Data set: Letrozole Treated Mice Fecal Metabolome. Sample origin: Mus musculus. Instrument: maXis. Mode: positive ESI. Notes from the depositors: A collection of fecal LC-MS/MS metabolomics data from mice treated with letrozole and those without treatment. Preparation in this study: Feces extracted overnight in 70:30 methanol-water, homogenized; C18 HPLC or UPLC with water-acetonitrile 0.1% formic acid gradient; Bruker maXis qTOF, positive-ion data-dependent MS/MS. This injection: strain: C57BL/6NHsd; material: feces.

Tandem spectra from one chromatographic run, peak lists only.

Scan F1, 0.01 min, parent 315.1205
m/z & intensidade \\
77.037 & 5 \\
105.029 & 100 \\
106.032 & 5 \\
149.055 & 64 \\
150.060 & 11 \\

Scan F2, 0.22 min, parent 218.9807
m/z & intensidade \\
108.957 & 40 \\
109.959 & 8 \\
110.957 & 11 \\
126.969 & 42 \\
127.969 & 8 \\
134.994 & 17 \\
144.978 & 30 \\
153.006 & 55 \\
155.002 & 17 \\
162.990 & 100 \\
163.990 & 33 \\
164.989 & 35 \\
181.000 & 30 \\
190.988 & 10 \\

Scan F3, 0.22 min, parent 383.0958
m/z & intensidade \\
105.028 & 60 \\
149.056 & 100 \\
181.031 & 7 \\
189.036 & 4 \\
199.042 & 33 \\
200.044 & 9 \\
201.040 & 7 \\
207.048 & 9 \\
225.057 & 18 \\
227.058 & 5 \\
235.044 & 7 \\
253.057 & 6 \\
333.248 & 7 \\
355.103 & 10 \\

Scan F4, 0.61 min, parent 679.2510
m/z & intensidade \\
337.103 & 46 \\
338.103 & 7 \\
365.135 & 100 \\
366.138 & 17 \\
367.141 & 4 \\

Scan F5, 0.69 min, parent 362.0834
m/z & intensidade \\
105.029 & 100 \\
106.033 & 8 \\
136.060 & 27 \\
163.071 & 46 \\
164.073 & 4 \\

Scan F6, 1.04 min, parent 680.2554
m/z & intensidade \\
337.103 & 54 \\
338.106 & 10 \\
365.134 & 100 \\
366.139 & 25 \\

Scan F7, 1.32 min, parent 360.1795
m/z & intensidade \\
77.032 & 4 \\
84.077 & 4 \\
105.029 & 100 \\
106.032 & 8 \\
163.072 & 36 \\
164.070 & 11 \\
170.056 & 5 \\
192.108 & 5 \\
217.048 & 4 \\
224.024 & 4 \\
248.941 & 5 \\
313.202 & 5 \\
314.153 & 4 \\
315.228 & 4 \\

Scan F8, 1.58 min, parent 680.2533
m/z & intensidade \\
337.103 & 54 \\
338.104 & 8 \\
365.134 & 100 \\
366.136 & 28 \\

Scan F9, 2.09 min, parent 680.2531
m/z & intensidade \\
337.103 & 41 \\
338.101 & 6 \\
365.134 & 100 \\
366.138 & 19 \\

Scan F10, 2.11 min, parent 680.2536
m/z & intensidade \\
337.101 & 48 \\
338.101 & 10 \\
365.134 & 100 \\
366.138 & 20 \\
367.141 & 7 \\

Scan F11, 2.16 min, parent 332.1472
m/z & intensidade \\
105.029 & 86 \\
106.032 & 8 \\
149.056 & 100 \\
150.057 & 12 \\

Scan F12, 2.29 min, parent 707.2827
m/z & intensidade \\
228.080 & 8 \\
365.135 & 100 \\
366.136 & 35 \\
367.155 & 14 \\
375.219 & 7 \\
380.987 & 7 \\
464.080 & 9 \\
510.071 & 8 \\
513.503 & 9 \\
559.081 & 6 \\
583.146 & 6 \\
611.023 & 6 \\
618.078 & 8 \\
